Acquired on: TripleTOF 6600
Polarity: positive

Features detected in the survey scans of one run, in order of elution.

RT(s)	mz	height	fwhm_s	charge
595	670.810	2.2e3	4	1
595	675.053	2.2e3	4	2
595	674.803	1.9e3	4	2
595	667.315	1.5e3	4	1
595	213.144	1.3e3	6	-
595	894.080	1.2e3	4	3
595	667.066	1.2e3	2	2
595	662.574	1.1e3	4	-
595	683.055	1.1e3	4	2
597	454.779	3.8e3	4	2
597	237.108	3.7e3	5	1
597	215.125	1.5e3	6	1
604	227.123	1.7e3	5	1
605	131.928	4.0e3	77	1
605	112.060	1.4e3	3	-
616	525.181	1.4e3	4	1
625	116.974	1.5e3	660	-
630	266.171	7.0e3	4	1
630	244.189	4.7e3	4	1
630	208.168	1.1e3	4	-
637	130.964	2.0e3	770	-
646	1116.563	1.4e3	4	1
646	912.476	1.4e3	4	1
647	582.779	5.2e3	4	2
647	569.777	5.0e3	4	2
647	385.510	3.9e3	4	3
647	574.780	2.9e3	4	2
647	577.762	2.2e3	4	2
647	390.835	1.6e3	4	3
647	585.763	1.5e3	4	-
647	584.775	1.4e3	5	2
647	567.774	1.4e3	4	2
647	386.841	1.3e3	4	3
647	593.767	1.2e3	4	1
647	380.848	1.0e3	4	3
649	202.215	6.1e3	4	1
650	301.282	1.3e3	4	1
655	158.959	2.0e3	778	-
664	128.950	3.5e3	784	-
668	112.954	2.3e3	578	-
